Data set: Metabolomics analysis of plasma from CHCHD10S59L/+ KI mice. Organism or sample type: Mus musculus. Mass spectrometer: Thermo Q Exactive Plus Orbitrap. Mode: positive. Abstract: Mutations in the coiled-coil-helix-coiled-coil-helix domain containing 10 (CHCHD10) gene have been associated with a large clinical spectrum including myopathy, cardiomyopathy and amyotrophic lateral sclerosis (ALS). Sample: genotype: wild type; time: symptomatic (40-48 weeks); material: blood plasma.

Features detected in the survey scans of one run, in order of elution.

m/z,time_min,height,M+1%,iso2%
116.062,2.36,3.5e5,-,-
252.132,2.36,3.0e5,-,-
254.148,2.36,2.1e6,11,-
468.227,2.36,1.0e6,24,-
516.363,2.36,4.2e5,-,-
267.132,2.37,1.5e6,-,-
245.150,2.37,1.4e6,-,-
491.376,2.37,5.5e5,-,-
99.000,2.37,3.4e5,-,-
305.158,2.37,3.0e5,-,-
166.050,2.37,2.8e5,-,-
208.070,2.37,1.5e6,-,-
128.016,2.37,1.1e6,-,-
191.044,2.37,9.1e5,-,-
141.010,2.37,7.2e5,-,-
314.197,2.37,4.9e5,-,-
286.091,2.37,3.2e5,-,-
437.233,2.37,2.9e5,-,-
129.070,2.38,4.7e5,-,-
138.011,2.38,3.3e5,-,-
167.044,2.38,3.1e5,-,-
236.138,2.38,1.3e6,-,-
271.202,2.38,9.5e5,17,-
138.995,2.38,7.9e5,-,-
423.432,2.38,7.4e5,23,-
151.031,2.38,7.2e5,-,-
115.054,2.38,6.9e5,-,-
153.070,2.38,4.6e5,-,-
454.068,2.38,3.9e5,-,-
282.090,2.38,3.6e5,-,-
280.164,2.38,3.4e5,-,-
219.077,2.38,3.0e5,-,-
337.175,2.38,2.9e5,-,-
470.224,2.38,2.9e5,-,-
438.094,2.39,2.2e6,23,31
416.202,2.39,2.1e6,18,-
106.087,2.39,1.8e6,-,-
233.064,2.39,8.4e5,-,-
168.039,2.39,7.3e5,-,-
528.345,2.39,7.2e5,43,-
128.062,2.39,5.6e5,-,-
230.248,2.39,5.4e5,-,-
143.008,2.39,3.2e5,-,-
246.098,2.39,3.0e5,-,-
237.088,2.39,2.8e5,-,-
377.207,2.39,1.9e6,27,-
165.028,2.39,7.5e5,-,-
363.211,2.39,6.1e5,-,-
391.103,2.39,2.9e5,-,-
390.222,2.40,4.9e5,-,-
177.047,2.40,3.0e5,-,-
138.092,2.40,7.2e5,-,-
143.086,2.40,3.3e5,-,-
248.084,2.40,2.8e5,-,-
298.115,2.41,1.6e6,-,-
257.114,2.41,9.0e5,-,-
392.211,2.41,4.4e5,-,-
190.050,2.41,3.5e5,-,-
211.061,2.41,3.0e5,-,-
166.042,2.41,2.2e6,-,-
377.218,2.41,1.1e6,-,-
165.047,2.41,9.8e5,-,-
264.109,2.41,8.4e5,-,-
315.192,2.41,7.3e5,-,-
154.078,2.41,3.4e5,-,-
300.291,2.41,1.8e6,-,-
165.011,2.41,1.8e6,-,-
228.088,2.41,8.6e5,-,-
235.072,2.41,6.5e5,-,-
263.074,2.41,3.7e5,-,-
180.112,2.41,2.8e5,-,-
223.996,2.42,7.0e5,-,-
85.029,2.42,6.8e5,-,-
226.117,2.42,6.8e5,-,-
167.008,2.42,6.4e5,-,-
445.253,2.42,5.9e5,-,-
443.235,2.42,5.1e5,-,-
331.133,2.42,4.8e5,-,-
469.253,2.42,2.8e5,-,-
217.061,2.42,7.1e5,-,-
144.983,2.42,6.3e5,-,-
480.279,2.42,4.6e5,-,-
186.222,2.42,4.1e5,-,-
162.055,2.42,3.8e5,-,-
164.035,2.42,3.4e5,-,-
740.813,2.42,2.9e5,-,-
61.041,2.43,2.3e6,-,-
244.080,2.43,1.6e6,-,-
291.244,2.43,1.4e6,24,-
221.166,2.43,1.1e6,-,-
219.027,2.43,5.5e5,-,-
301.294,2.43,3.6e5,-,-
89.039,2.43,2.9e5,-,-
182.063,2.43,7.9e5,-,-
516.300,2.43,4.0e5,-,-
235.093,2.44,4.5e5,-,-
224.175,2.44,4.3e5,-,-
205.057,2.44,3.7e5,-,-
373.107,2.44,2.9e5,-,-
466.177,2.44,6.9e5,26,-
383.117,2.44,4.8e5,-,-
229.119,2.44,3.0e5,-,-
403.206,2.45,1.2e6,36,-
223.145,2.45,1.1e6,-,-
378.165,2.45,7.7e5,-,-
270.182,2.45,3.1e5,-,-
185.129,2.46,2.9e5,-,-
420.235,2.46,9.5e5,-,-
392.201,2.46,7.7e5,-,-
97.029,2.46,6.6e5,-,-
410.052,2.46,4.9e5,-,-
275.994,2.46,4.3e5,-,-
625.521,2.46,3.3e5,65,-
628.540,2.47,1.7e6,-,-
294.004,2.47,8.9e5,-,-
233.983,2.47,4.3e5,-,-
126.022,2.48,1.0e6,-,-
449.150,2.48,7.0e5,-,-
169.098,2.48,3.0e5,-,-
365.107,2.48,8.3e5,14,-
168.033,2.48,7.4e5,-,-
163.060,2.48,4.9e5,-,-
145.050,2.49,1.3e6,7,-
85.029,2.49,1.2e6,-,-
127.039,2.49,4.3e5,-,-
220.082,2.49,2.9e5,-,-
190.015,2.49,2.9e5,-,-
302.306,2.49,9.1e5,19,-
126.092,2.49,3.0e5,-,-
143.118,2.51,6.2e5,-,-
186.124,2.51,5.1e5,-,-
271.166,2.51,5.1e5,21,-
242.187,2.51,4.6e5,-,-
146.981,2.51,3.2e5,-,-
361.195,2.51,5.5e5,-,-
231.154,2.52,4.0e5,-,-
213.124,2.52,1.1e6,12,-
395.401,2.52,6.8e5,-,-
395.255,2.52,5.0e5,24,-
199.181,2.53,7.4e5,-,-
124.113,2.53,4.1e5,-,-
153.066,2.53,4.0e5,-,-
139.051,2.53,3.7e5,-,-
152.107,2.53,3.5e5,-,-
153.091,2.53,2.9e5,-,-
187.145,2.54,2.0e6,11,-
238.094,2.54,1.7e6,10,-
212.140,2.54,1.6e6,12,-
130.050,2.54,5.4e5,-,-
212.165,2.54,4.5e5,-,-
311.159,2.54,3.8e5,-,-
279.084,2.54,4.3e5,-,-
84.045,2.54,3.1e5,-,-
298.275,2.54,3.1e5,-,-
163.043,2.54,3.0e5,-,-
217.082,2.55,1.1e6,-,-
200.056,2.55,3.7e5,-,-
170.118,2.55,2.3e6,-,-
325.249,2.55,2.2e6,18,-
296.259,2.55,9.1e5,-,-
181.053,2.55,7.7e5,-,-
280.264,2.55,7.4e5,18,-
311.234,2.55,6.6e5,-,-
104.108,2.55,5.1e5,-,-
142.123,2.55,5.0e5,-,-
188.129,2.55,4.5e5,-,-
210.161,2.55,3.5e5,-,-
485.291,2.55,2.8e5,-,-
239.064,2.56,1.6e6,-,-
224.079,2.56,8.0e5,-,-
364.122,2.56,7.0e5,-,-
548.326,2.56,4.2e5,-,-
432.197,2.56,3.0e5,-,-
257.075,2.56,1.4e6,12,-
317.115,2.56,3.7e5,-,-
273.049,2.56,2.8e5,-,-
312.131,2.57,5.2e5,-,-
250.106,2.57,3.3e5,-,-
270.143,2.57,3.0e5,-,-
296.148,2.57,3.0e5,-,-
136.062,2.57,1.5e6,-,-
416.202,2.57,4.5e5,-,-
236.138,2.57,4.4e5,-,-
228.124,2.58,5.5e5,15,-
527.404,2.58,5.5e5,63,-
428.219,2.58,5.4e5,-,-
206.045,2.58,3.5e5,-,-
249.197,2.58,2.8e5,-,-
140.082,2.58,3.2e5,-,-
228.135,2.59,9.3e5,15,-
629.548,2.59,5.0e5,-,-
431.238,2.59,1.4e6,26,-
186.149,2.59,7.6e5,-,-
112.051,2.60,2.3e6,-,-
319.224,2.60,3.3e5,-,-
300.127,2.62,3.2e5,-,-
253.264,2.62,3.0e5,-,-
430.390,2.62,2.9e5,29,-
451.166,2.62,8.8e5,-,-
208.072,2.62,3.4e5,-,-
